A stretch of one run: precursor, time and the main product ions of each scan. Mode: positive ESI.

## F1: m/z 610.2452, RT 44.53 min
55.0551: 5.6; 57.0707: 47.0; 59.9910: 23.6; 86.0968: 2.7; 89.0425: 8.7; 116.0532: 100.0; 117.0564: 3.2; 128.1436: 4.0; 130.0686: 2.6; 172.1156: 60.0; 173.1187: 3.1; 204.0877: 24.6; 205.0915: 1.2; 233.0323: 3.6; 236.0590: 1.3; 341.2041: 1.3

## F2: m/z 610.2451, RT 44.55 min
55.0550: 5.2; 57.0707: 42.0; 59.9910: 25.3; 86.0970: 1.4; 89.0426: 9.1; 116.0533: 100.0; 117.0567: 3.0; 118.0687: 1.9; 128.1438: 3.5; 130.0687: 2.5; 172.1156: 60.0; 173.1189: 3.6; 204.0880: 24.8; 205.0911: 1.7; 233.0331: 3.3; 341.2060: 2.5

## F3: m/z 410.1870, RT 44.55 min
55.0550: 5.0; 57.0707: 56.2; 58.0740: 4.7; 59.9911: 25.5; 86.0971: 1.4; 89.0425: 6.5; 116.0532: 100.0; 117.0569: 11.8; 118.0490: 6.8; 128.1438: 3.0; 130.0687: 2.0; 172.1156: 52.6; 173.1190: 12.0; 174.1109: 3.2; 188.0529: 3.8; 189.0567: 1.8; 190.0484: 2.2; 202.0689: 2.6; 203.0763: 20.0; 204.0892: 18.2; 205.0723: 10.5; 205.0903: 4.6; 206.0761: 4.4; 235.0484: 1.6; 237.0435: 3.4

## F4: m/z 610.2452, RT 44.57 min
55.0552: 5.5; 57.0707: 47.5; 59.9911: 23.5; 86.0971: 1.3; 89.0427: 8.0; 116.0532: 100.0; 117.0565: 2.6; 128.1438: 4.1; 130.0685: 3.1; 148.0253: 1.2; 172.1156: 67.0; 173.1184: 4.0; 204.0876: 24.2; 233.0332: 3.2; 236.0601: 2.4; 341.2054: 1.0

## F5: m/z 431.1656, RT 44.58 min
57.0707: 47.6; 59.9910: 21.6; 75.0003: 4.5; 98.9847: 76.8; 116.0532: 100.0; 120.9200: 2.9; 172.1157: 51.9; 208.9527: 3.5; 227.0774: 38.5

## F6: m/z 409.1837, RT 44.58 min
55.0551: 5.1; 57.0707: 51.1; 58.0740: 1.2; 59.9911: 26.4; 72.0814: 1.3; 89.0425: 6.8; 116.0533: 100.0; 117.0564: 3.0; 128.1436: 3.7; 130.0692: 1.5; 172.1156: 53.4; 173.1186: 3.6; 188.0528: 5.4; 202.0688: 4.0; 203.0766: 31.8; 204.0891: 19.1; 205.0714: 10.6; 205.0878: 1.8; 235.0486: 1.5; 236.0515: 1.1; 237.0441: 3.2

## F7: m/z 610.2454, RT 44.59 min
55.0550: 5.5; 57.0707: 51.4; 59.9910: 23.3; 89.0425: 9.6; 116.0533: 100.0; 117.0566: 3.3; 118.0692: 1.2; 128.1434: 1.8; 130.0689: 3.1; 172.1157: 67.6; 173.1185: 1.8; 204.0879: 25.3; 205.0910: 1.4; 233.0338: 1.7; 236.0594: 1.7; 341.2061: 1.8

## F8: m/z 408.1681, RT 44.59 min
57.0707: 13.5; 59.9911: 6.4; 89.0424: 1.9; 116.0532: 38.9; 172.1156: 41.8; 188.0531: 8.8; 189.0559: 1.4; 202.0687: 12.6; 203.0765: 100.0; 204.0787: 25.0; 205.0714: 5.5; 235.0485: 11.0; 236.0520: 3.2; 237.0421: 1.2

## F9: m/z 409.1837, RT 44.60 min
55.0549: 5.6; 57.0707: 52.4; 59.9911: 22.4; 72.0816: 1.6; 89.0427: 7.6; 116.0532: 100.0; 117.0566: 2.0; 128.1433: 2.1; 130.0692: 1.5; 163.0444: 1.3; 172.1157: 45.0; 173.1191: 4.8; 188.0526: 4.7; 190.0491: 1.2; 202.0686: 4.6; 203.0763: 35.3; 204.0858: 17.3; 205.0705: 11.7; 236.0515: 1.6; 237.0433: 1.2; 257.9062: 1.1; 272.8363: 1.2; 294.9723: 1.1

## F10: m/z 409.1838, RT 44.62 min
55.0550: 4.2; 57.0707: 44.4; 58.0740: 1.7; 59.9911: 21.7; 89.0425: 5.7; 116.0533: 100.0; 117.0570: 3.3; 128.1436: 3.5; 130.0689: 1.9; 172.1156: 61.9; 173.1188: 3.7; 188.0531: 5.0; 189.0567: 1.9; 190.0492: 2.4; 202.0684: 4.2; 203.0765: 33.8; 204.0894: 21.3; 205.0717: 13.1; 235.0486: 3.2; 236.0531: 2.1; 237.0438: 3.7

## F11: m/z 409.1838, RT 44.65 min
55.0550: 5.7; 57.0707: 46.4; 59.9911: 18.5; 89.0426: 6.2; 116.0533: 100.0; 117.0565: 6.1; 128.1434: 1.8; 172.1156: 56.6; 188.0529: 2.7; 202.0684: 3.1; 203.0766: 35.2; 204.0893: 20.7; 205.0709: 14.8; 235.0478: 2.2; 237.0444: 1.9; 371.4202: 1.3

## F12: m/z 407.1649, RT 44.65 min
116.0532: 2.0; 172.1158: 3.5; 188.0529: 6.4; 202.0688: 13.5; 203.0766: 100.0; 204.0789: 6.6; 235.0485: 13.9; 236.0538: 1.2

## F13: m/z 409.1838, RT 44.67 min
55.0551: 5.3; 57.0707: 48.5; 59.9911: 23.1; 88.0220: 1.1; 89.0427: 5.8; 116.0532: 100.0; 117.0570: 2.7; 128.1440: 1.2; 130.0690: 3.1; 130.1592: 1.5; 172.1156: 59.3; 173.1196: 1.5; 188.0527: 5.9; 189.0560: 1.5; 190.0487: 1.8; 202.0689: 3.2; 203.0763: 32.4; 204.0865: 19.8; 205.0715: 13.5; 235.0485: 4.0; 236.0516: 1.0; 237.0450: 4.3

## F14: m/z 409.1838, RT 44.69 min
55.0550: 4.1; 57.0707: 42.5; 59.9910: 22.1; 81.0705: 1.1; 89.0424: 5.5; 95.0863: 1.2; 116.0533: 100.0; 117.0566: 4.2; 128.1436: 2.1; 130.1591: 1.8; 172.1156: 56.3; 173.1192: 4.1; 188.0529: 5.2; 190.0483: 1.6; 202.0685: 4.7; 203.0765: 38.5; 204.0887: 17.5; 205.0714: 13.5; 236.0517: 1.2; 237.0440: 4.3

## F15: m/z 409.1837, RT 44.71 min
55.0551: 4.6; 57.0707: 45.6; 59.9911: 23.5; 89.0426: 5.7; 116.0533: 100.0; 117.0568: 1.8; 128.1436: 3.3; 130.1592: 3.3; 172.1157: 56.0; 173.1186: 4.6; 188.0532: 5.2; 189.0568: 1.6; 190.0487: 1.1; 202.0684: 3.6; 203.0764: 35.0; 204.0892: 20.7; 205.0716: 11.6; 235.0475: 1.6; 236.0525: 1.4; 237.0447: 4.1

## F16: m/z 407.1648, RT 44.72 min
57.0707: 1.4; 116.0531: 2.8; 130.1594: 1.1; 172.1152: 1.4; 188.0530: 13.4; 189.0562: 1.2; 202.0687: 12.8; 203.0765: 100.0; 204.0792: 7.9; 220.0249: 1.1; 234.0408: 1.1; 235.0483: 14.2; 236.0515: 1.8; 238.0266: 1.4

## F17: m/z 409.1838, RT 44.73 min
55.0550: 4.1; 57.0707: 46.8; 58.0740: 1.1; 59.9910: 23.7; 86.0970: 1.7; 89.0426: 7.1; 116.0532: 100.0; 117.0566: 3.6; 128.1437: 1.5; 130.0687: 1.7; 130.1588: 2.8; 172.1156: 63.2; 173.1189: 5.0; 188.0532: 4.8; 189.0556: 1.7; 190.0482: 1.2; 202.0687: 4.2; 203.0765: 32.8; 204.0888: 22.1; 205.0712: 11.1; 235.0482: 3.1; 237.0443: 4.8

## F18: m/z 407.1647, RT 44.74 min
116.0532: 1.7; 130.1592: 2.1; 172.1159: 3.6; 188.0530: 5.1; 202.0688: 15.1; 203.0765: 100.0; 204.0795: 7.8; 235.0486: 11.2; 236.0569: 1.4

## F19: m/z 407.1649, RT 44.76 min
116.0534: 2.0; 130.1592: 2.4; 172.1158: 3.1; 185.1152: 1.8; 188.0527: 6.5; 202.0687: 14.5; 203.0765: 100.0; 204.0791: 8.4; 235.0485: 12.2; 236.0528: 1.9

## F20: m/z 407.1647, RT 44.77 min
57.0707: 1.5; 116.0530: 2.6; 130.1588: 1.5; 172.1154: 2.1; 188.0531: 13.8; 202.0685: 12.7; 203.0765: 100.0; 204.0793: 7.4; 235.0486: 14.9

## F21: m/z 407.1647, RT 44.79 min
116.0530: 2.6; 130.1593: 2.3; 172.1157: 1.1; 185.1148: 1.9; 188.0531: 12.4; 202.0689: 12.3; 203.0765: 100.0; 204.0787: 6.4; 235.0485: 13.4

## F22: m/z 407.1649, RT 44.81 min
57.0706: 1.7; 116.0532: 2.3; 130.1593: 2.0; 172.1158: 2.2; 185.1152: 1.0; 188.0531: 13.4; 202.0685: 11.7; 203.0765: 100.0; 204.0791: 8.0; 235.0486: 15.0

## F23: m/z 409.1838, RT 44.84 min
55.0550: 2.7; 57.0707: 44.0; 59.9911: 18.0; 81.0703: 2.2; 85.0720: 1.4; 89.0425: 3.6; 95.0861: 2.2; 116.0532: 100.0; 128.1428: 3.1; 130.1590: 3.6; 149.1313: 1.9; 172.1156: 56.0; 173.1180: 2.8; 174.0918: 2.1; 188.0517: 2.4; 202.0685: 3.0; 203.0764: 37.7; 204.0891: 20.4; 205.0722: 11.8; 331.8293: 1.7

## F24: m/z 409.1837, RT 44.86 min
55.0550: 5.5; 57.0707: 48.7; 59.9910: 17.5; 66.8805: 2.1; 79.0848: 2.7; 89.0421: 3.2; 109.1016: 3.4; 115.1423: 2.7; 116.0533: 100.0; 130.1595: 15.5; 147.1526: 2.7; 172.1155: 56.8; 173.1185: 2.6; 188.0534: 9.6; 202.0686: 5.7; 203.0764: 47.2; 204.0788: 23.7; 205.0714: 11.4; 214.9718: 2.2; 224.8871: 2.7; 229.2580: 2.3; 233.1335: 2.1; 236.0511: 2.7

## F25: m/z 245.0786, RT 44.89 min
205.1647: 25.5; 221.8316: 26.5; 245.0775: 100.0

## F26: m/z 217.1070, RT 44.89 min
55.0550: 3.0; 57.0706: 1.0; 69.0707: 8.7; 71.0498: 1.0; 71.0860: 0.8; 83.0502: 5.3; 83.0859: 1.1; 85.0654: 1.4; 87.0446: 1.1; 89.0604: 12.6; 96.0868: 0.7; 101.0603: 9.3; 111.0445: 32.5; 111.1176: 6.9; 112.0478: 0.8; 129.0549: 13.5; 155.0705: 67.2; 156.0735: 3.0; 173.0811: 62.8; 174.0840: 3.3; 180.1689: 0.7; 199.0970: 6.9; 217.1057: 100.0

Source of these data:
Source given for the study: environmental samples
Study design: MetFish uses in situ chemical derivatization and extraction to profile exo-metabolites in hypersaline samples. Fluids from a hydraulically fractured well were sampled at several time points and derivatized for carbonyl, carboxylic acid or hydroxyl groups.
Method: amino acid targeted analysis
Material: fracking fluid
Data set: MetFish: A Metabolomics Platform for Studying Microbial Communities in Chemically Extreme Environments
